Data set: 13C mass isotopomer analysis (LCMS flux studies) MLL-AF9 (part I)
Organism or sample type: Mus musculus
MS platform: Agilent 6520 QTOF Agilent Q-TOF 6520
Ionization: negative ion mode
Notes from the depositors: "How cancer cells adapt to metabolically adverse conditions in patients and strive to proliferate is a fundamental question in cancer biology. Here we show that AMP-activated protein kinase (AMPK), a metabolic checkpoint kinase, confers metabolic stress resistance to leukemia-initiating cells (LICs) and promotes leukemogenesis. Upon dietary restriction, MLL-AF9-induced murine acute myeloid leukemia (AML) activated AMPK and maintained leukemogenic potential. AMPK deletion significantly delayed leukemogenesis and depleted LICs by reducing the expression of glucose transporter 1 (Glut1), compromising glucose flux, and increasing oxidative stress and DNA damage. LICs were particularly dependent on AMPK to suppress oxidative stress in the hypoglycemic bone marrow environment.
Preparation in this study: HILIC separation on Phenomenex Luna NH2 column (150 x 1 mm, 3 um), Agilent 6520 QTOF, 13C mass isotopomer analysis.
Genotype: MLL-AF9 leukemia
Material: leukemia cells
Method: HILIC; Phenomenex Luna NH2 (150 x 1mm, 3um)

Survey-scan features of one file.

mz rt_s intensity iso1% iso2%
543.099 1644 2.3e4 49 39
441.131 1645 2.1e6 32 42
405.155 1645 5.8e5 31 11
465.174 1645 2.6e5 33 13
599.230 1645 2.4e4 45 21
597.116 1645 6.6e3 30 -
593.127 1646 5.3e4 43 57
539.140 1646 1.2e4 42 28
810.527 1648 2.4e4 - -
762.519 1648 6.1e3 - -
811.531 1653 1.3e4 - -
455.059 1655 1.5e4 35 55
479.103 1655 6.0e3 39 -
653.094 1656 5.2e4 49 64
258.920 1658 1.1e4 - -
788.534 1661 2.1e4 24 -
469.111 1661 1.5e4 39 51
433.135 1661 7.0e3 39 -
667.145 1663 1.9e4 47 64
786.528 1666 1.6e5 48 -
479.173 1668 3.3e4 38 21
515.150 1669 1.9e5 36 48
713.185 1672 1.3e5 51 59
659.197 1672 2.3e4 52 27
399.051 1677 6.9e3 - -
727.113 1679 1.0e4 61 77
741.169 1680 6.0e3 61 65
773.152 1684 9.2e4 59 69
833.118 1684 7.1e3 67 71
719.172 1684 6.0e3 58 38
737.177 1685 6.6e3 - -
543.136 1685 6.3e3 46 -
575.116 1686 4.0e4 46 -
577.122 1687 2.8e4 40 48
746.532 1689 6.8e3 45 -
787.203 1694 1.5e4 65 66
553.192 1695 7.5e3 48 28
589.168 1696 4.2e4 49 58
774.531 1700 7.2e3 - -
714.507 1701 1.4e4 46 18
812.543 1703 1.3e4 48 -
635.209 1705 5.9e5 48 53
599.231 1705 7.0e4 50 23
913.579 1708 6.1e3 57 -
847.171 1711 1.3e4 67 81
887.565 1711 7.7e3 - -
648.467 1712 6.2e3 - -
579.076 1713 7.2e3 47 -
391.288 1714 1.0e4 - -
674.484 1714 7.5e3 - -
647.464 1715 1.6e4 - -
740.522 1715 1.0e4 - -
701.513 1717 6.6e3 - -
649.136 1717 6.5e3 - -
367.243 1718 5.3e4 25 38
673.481 1718 1.7e4 - -
675.494 1721 9.3e3 - -
665.187 1725 6.6e3 47 32
695.175 1727 1.5e5 53 61
663.188 1727 1.0e4 - -
723.512 1730 2.1e4 - -
908.263 1731 1.2e4 - -
909.260 1733 1.4e4 54 27
907.262 1734 1.9e4 - -
443.239 1736 1.4e4 39 49
709.226 1738 2.1e4 58 60
393.276 1741 1.6e4 24 37
853.274 1743 8.6e3 72 -
838.559 1746 1.0e4 63 -
864.569 1748 7.9e4 - -
865.572 1752 2.9e4 31 -
863.566 1753 1.6e5 - -
967.229 1754 1.7e4 77 83
580.513 1763 8.8e3 - -
789.548 1775 6.5e4 29 -
788.545 1781 1.4e5 - -
889.581 1782 2.2e4 55 -
389.307 1782 1.6e4 - -
365.263 1782 6.8e3 - -
576.497 1784 1.4e4 - -
722.512 1789 3.9e4 - -
575.498 1789 1.1e4 - -
831.284 1790 3.4e4 54 25
829.285 1793 5.2e4 68 -
574.495 1793 2.4e4 - -
793.307 1794 7.3e3 - -
672.493 1803 6.9e3 - -
748.528 1805 1.6e4 - -
578.506 1806 9.2e3 - -
577.501 1812 6.6e3 - -
582.519 1813 7.0e3 - -
749.530 1817 7.7e3 - -
819.594 1821 7.0e3 - -
796.547 1823 2.1e4 - -
818.591 1824 1.4e4 - -
889.251 1825 8.1e3 74 -
795.550 1826 2.1e4 - -
891.250 1828 6.0e3 - -
794.547 1831 4.4e4 - -
797.549 1833 8.9e3 - -
699.512 1861 2.4e4 - -
698.512 1865 4.9e4 - -
745.557 1865 6.7e3 - -
744.554 1870 1.3e4 - -
724.525 1871 2.0e4 - -
700.519 1871 8.5e3 - -
515.280 1881 1.9e4 - -
821.574 1881 1.4e4 - -
725.529 1881 9.9e3 - -
517.278 1882 1.0e4 40 23
822.567 1883 1.3e4 44 -
516.282 1887 7.7e3 - -
820.565 1888 2.8e4 - -
1023.362 1906 8.4e3 - -
1025.361 1907 6.9e3 - -
1024.364 1910 6.6e3 - -
790.539 1935 1.6e4 54 -
890.640 2001 1.5e4 62 27
